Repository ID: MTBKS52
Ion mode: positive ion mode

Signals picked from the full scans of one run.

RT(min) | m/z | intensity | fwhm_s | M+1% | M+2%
12.54 | 113.517 | 7.1e0 | 5 | - | -
12.54 | 102.501 | 5.9e0 | 4 | - | -
12.55 | 108.024 | 1.2e1 | 4 | - | -
12.56 | 523.356 | 2.7e1 | 8 | - | -
12.56 | 153.957 | 1.8e1 | 3 | - | -
12.56 | 282.906 | 9.1e0 | 6 | - | -
12.57 | 113.018 | 3.0e1 | 8 | - | -
12.57 | 480.338 | 8.6e0 | 4 | - | -
12.57 | 112.968 | 8.1e0 | 4 | - | -
12.57 | 224.990 | 7.4e0 | 6 | - | -
12.57 | 100.959 | 1.2e1 | 8 | - | -
12.58 | 301.149 | 3.9e1 | 5 | - | -
12.58 | 112.517 | 2.9e1 | 11 | - | -
12.59 | 523.349 | 2.6e1 | 4 | - | -
12.60 | 100.509 | 6.1e1 | 45 | 15 | -
12.60 | 138.978 | 1.8e1 | 5 | - | -
12.60 | 125.960 | 9.8e0 | 4 | - | -
12.61 | 139.991 | 8.8e1 | 7 | - | -
12.61 | 142.998 | 2.2e1 | 4 | - | -
12.61 | 272.897 | 6.1e0 | 6 | - | -
12.61 | 102.097 | 5.1e0 | 5 | - | -
12.62 | 113.965 | 4.1e1 | 5 | - | -
12.62 | 196.002 | 1.4e1 | 6 | - | -
12.62 | 157.032 | 6.3e0 | 6 | - | -
12.62 | 606.625 | 5.1e0 | 4 | - | -
12.62 | 149.025 | 2.7e1 | 6 | - | -
12.63 | 301.144 | 4.2e1 | 4 | - | -
12.63 | 165.995 | 3.7e1 | 5 | - | -
12.63 | 130.966 | 1.8e1 | 6 | - | -
12.63 | 144.988 | 1.2e1 | 3 | - | -
12.64 | 161.981 | 6.1e0 | 4 | - | -
12.65 | 143.959 | 3.8e1 | 4 | - | -
12.65 | 223.996 | 3.5e1 | 6 | - | -
12.65 | 112.521 | 2.9e1 | 2 | - | -
12.65 | 155.981 | 9.9e0 | 6 | - | -
12.66 | 113.014 | 3.1e1 | 5 | - | -
12.66 | 139.030 | 5.7e0 | 5 | - | -
12.67 | 154.995 | 1.8e1 | 5 | - | -
12.67 | 114.076 | 1.4e1 | 6 | - | -
12.67 | 159.978 | 1.3e1 | 7 | - | -
12.67 | 580.572 | 3.0e0 | 4 | - | -
12.68 | 158.965 | 5.5e1 | 7 | - | -
12.68 | 429.311 | 4.8e1 | 4 | - | -
12.69 | 110.019 | 4.7e1 | 38 | - | -
12.69 | 128.962 | 1.5e1 | 7 | - | -
12.70 | 101.072 | 1.7e1 | 8 | - | -
12.70 | 101.970 | 5.1e0 | 4 | - | -
12.71 | 385.298 | 2.3e1 | 4 | - | -
12.72 | 113.019 | 2.9e1 | 5 | - | -
12.73 | 100.013 | 1.5e1 | 7 | - | -
12.73 | 468.384 | 2.4e1 | 4 | - | -
12.74 | 130.975 | 1.2e1 | 5 | - | -
12.75 | 223.992 | 4.4e1 | 11 | - | -
12.76 | 144.987 | 1.9e1 | 5 | - | -
12.76 | 561.442 | 6.1e0 | 4 | - | -
12.78 | 141.001 | 4.1e1 | 5 | - | -
12.78 | 495.397 | 1.2e1 | 4 | - | -
12.79 | 113.966 | 4.4e1 | 8 | - | -
12.79 | 108.961 | 1.5e1 | 10 | - | -
12.79 | 147.941 | 5.1e0 | 6 | - | -
12.79 | 429.323 | 7.5e1 | 8 | - | -
12.79 | 111.521 | 5.3e1 | 18 | - | -
12.79 | 146.979 | 8.2e0 | 5 | - | -
12.79 | 250.873 | 6.1e0 | 5 | - | -
12.79 | 225.011 | 5.2e0 | 4 | - | -
12.79 | 434.345 | 3.0e0 | 5 | - | -
12.80 | 158.970 | 5.0e1 | 5 | - | -
12.80 | 149.985 | 1.4e1 | 6 | - | -
12.80 | 109.967 | 8.1e0 | 3 | - | -
12.80 | 275.904 | 4.1e0 | 5 | - | -
12.81 | 110.023 | 3.6e1 | 4 | - | -
12.81 | 101.062 | 1.3e1 | 6 | - | -
12.81 | 102.507 | 8.1e0 | 2 | - | -
12.82 | 169.996 | 6.1e0 | 4 | - | -
12.83 | 241.889 | 3.9e1 | 4 | - | -
12.83 | 101.072 | 2.3e1 | 5 | - | -
12.83 | 112.959 | 1.0e1 | 4 | - | -
12.84 | 524.309 | 8.1e0 | 4 | - | -
12.84 | 327.254 | 3.0e0 | 3 | - | -
12.86 | 363.854 | 3.0e0 | 5 | - | -
12.87 | 158.966 | 5.0e1 | 5 | - | -
12.88 | 100.013 | 2.3e1 | 3 | - | -
12.89 | 113.963 | 4.7e1 | 7 | - | -
12.89 | 117.963 | 1.6e1 | 6 | - | -
12.89 | 101.967 | 9.4e0 | 4 | - | -
12.90 | 385.299 | 5.5e1 | 3 | - | -
12.90 | 115.967 | 4.1e1 | 16 | - | -
12.90 | 201.008 | 4.1e0 | 8 | - | -
12.90 | 139.994 | 8.9e1 | 16 | - | -
12.90 | 109.513 | 4.1e0 | 3 | - | -
12.92 | 263.892 | 4.1e0 | 4 | - | -
12.93 | 101.070 | 2.4e1 | 4 | - | -
12.93 | 142.988 | 2.0e1 | 7 | - | -
12.93 | 151.975 | 9.8e0 | 7 | - | -
12.94 | 100.959 | 1.1e1 | 4 | - | -
12.94 | 102.509 | 6.1e0 | 4 | - | -
12.95 | 144.983 | 1.4e1 | 3 | - | -
12.95 | 139.013 | 8.1e0 | 3 | - | -
12.95 | 113.967 | 4.8e1 | 6 | - | -
12.95 | 141.987 | 4.2e1 | 6 | - | -
12.95 | 114.062 | 6.2e0 | 8 | - | -
12.96 | 169.989 | 8.1e0 | 4 | - | -
12.97 | 111.522 | 5.3e1 | 9 | - | -
12.97 | 126.972 | 1.4e1 | 9 | - | -
12.97 | 394.364 | 1.1e1 | 4 | - | -
12.98 | 115.963 | 3.3e1 | 10 | - | -
12.98 | 241.890 | 3.1e1 | 7 | - | -
12.99 | 113.514 | 9.1e0 | 5 | - | -
12.99 | 101.499 | 5.1e0 | 3 | - | -
13.01 | 184.988 | 6.1e1 | 4 | - | -
13.01 | 159.983 | 6.1e0 | 5 | - | -
13.01 | 109.521 | 5.1e0 | 6 | - | -
13.02 | 139.991 | 9.3e1 | 7 | - | -
13.03 | 143.967 | 6.0e1 | 9 | - | -
13.03 | 112.514 | 3.1e1 | 7 | - | -
13.04 | 125.972 | 1.8e1 | 5 | - | -
13.04 | 101.011 | 8.1e0 | 8 | - | -
13.05 | 165.993 | 3.6e1 | 12 | - | -
13.05 | 637.196 | 4.4e0 | 5 | - | -
13.06 | 429.322 | 2.8e1 | 4 | - | -
13.06 | 145.952 | 2.3e1 | 7 | - | -
13.06 | 137.984 | 1.6e1 | 4 | - | -
13.07 | 113.964 | 3.0e1 | 6 | - | -
13.07 | 108.961 | 1.5e1 | 5 | - | -
13.07 | 213.894 | 4.8e0 | 3 | - | -
13.08 | 143.965 | 6.7e1 | 5 | - | -
13.08 | 144.989 | 2.0e1 | 8 | - | -
13.08 | 103.952 | 5.1e0 | 8 | - | -
13.10 | 117.959 | 1.8e1 | 2 | - | -
13.11 | 113.015 | 3.1e1 | 7 | - | -
13.11 | 190.966 | 5.1e0 | 6 | - | -
13.12 | 182.969 | 6.9e1 | 4 | - | -
13.12 | 158.972 | 4.4e1 | 3 | - | -
13.12 | 156.996 | 2.1e1 | 6 | - | -
13.12 | 154.970 | 3.5e1 | 3 | - | -
13.13 | 165.994 | 2.9e1 | 4 | - | -
13.13 | 243.886 | 2.7e1 | 6 | - | -
13.13 | 157.054 | 3.7e0 | 3 | - | -
13.14 | 113.966 | 4.1e1 | 8 | - | -
13.15 | 114.078 | 9.1e0 | 5 | - | -
13.16 | 100.011 | 2.0e1 | 11 | - | -
13.16 | 108.024 | 9.1e0 | 4 | - | -
13.17 | 111.525 | 5.8e1 | 4 | - | -
13.17 | 167.994 | 7.3e0 | 4 | - | -
13.17 | 145.958 | 2.6e1 | 4 | - | -
13.19 | 112.960 | 8.1e0 | 4 | - | -
13.20 | 141.954 | 4.2e1 | 4 | - | -
13.20 | 531.394 | 2.9e1 | 4 | - | -
13.20 | 137.971 | 2.5e1 | 6 | - | -
13.21 | 158.964 | 3.7e1 | 4 | - | -
13.21 | 113.019 | 3.3e1 | 7 | - | -
13.22 | 165.989 | 3.1e1 | 4 | - | -
13.22 | 243.890 | 2.5e1 | 5 | - | -
13.22 | 258.907 | 9.1e0 | 5 | - | -
13.22 | 109.513 | 4.8e0 | 4 | - | -
13.23 | 110.021 | 4.2e1 | 24 | - | -
13.23 | 114.012 | 1.4e1 | 5 | - | -
13.23 | 149.993 | 1.4e1 | 4 | - | -
13.23 | 185.995 | 5.1e0 | 4 | - | -
13.23 | 125.973 | 2.1e1 | 11 | - | -
13.23 | 101.505 | 1.4e1 | 4 | - | -
13.23 | 159.966 | 6.1e0 | 3 | - | -
13.24 | 115.968 | 4.3e1 | 9 | - | -
13.24 | 110.970 | 7.7e0 | 8 | - | -
13.24 | 102.084 | 6.1e0 | 5 | - | -
13.24 | 111.900 | 4.1e0 | 2 | - | -
13.27 | 117.963 | 1.5e1 | 6 | - | -
13.27 | 155.976 | 1.2e1 | 4 | - | -
13.27 | 113.520 | 1.1e1 | 4 | - | -
13.27 | 538.499 | 1.0e1 | 4 | - | -
13.28 | 184.989 | 6.9e1 | 6 | - | -
13.28 | 113.968 | 3.6e1 | 3 | - | -
13.28 | 313.236 | 5.1e0 | 3 | - | -
13.29 | 422.390 | 9.1e0 | 4 | - | -
13.29 | 155.964 | 5.4e0 | 5 | - | -
13.29 | 122.964 | 5.1e0 | 4 | - | -
13.30 | 182.973 | 7.9e1 | 7 | - | -
13.30 | 112.962 | 1.1e1 | 3 | - | -
13.30 | 293.886 | 3.8e0 | 5 | - | -
13.31 | 183.969 | 1.2e1 | 5 | - | -
13.31 | 181.998 | 4.1e0 | 5 | - | -
13.32 | 154.965 | 2.6e1 | 7 | - | -
13.32 | 114.074 | 9.1e0 | 6 | - | -
13.33 | 154.974 | 5.7e1 | 7 | - | -
13.33 | 157.016 | 9.0e0 | 3 | - | -
13.33 | 102.504 | 7.1e0 | 3 | - | -
13.34 | 169.969 | 9.1e0 | 4 | - | -
13.34 | 102.036 | 7.1e0 | 4 | - | -
13.34 | 139.026 | 5.3e0 | 4 | - | -
13.34 | 112.518 | 3.6e1 | 10 | - | -
13.34 | 113.017 | 3.5e1 | 10 | - | -
13.34 | 482.429 | 1.8e1 | 3 | - | -
13.34 | 188.984 | 9.1e0 | 6 | - | -
13.34 | 180.967 | 9.1e0 | 4 | - | -
13.35 | 139.992 | 1.0e2 | 22 | - | -
13.35 | 141.977 | 6.8e1 | 5 | - | -
13.35 | 111.516 | 4.0e1 | 4 | - | -
13.35 | 604.583 | 7.1e0 | 3 | - | -
13.35 | 263.226 | 7.1e0 | 4 | - | -
13.36 | 113.963 | 3.9e1 | 5 | - | -
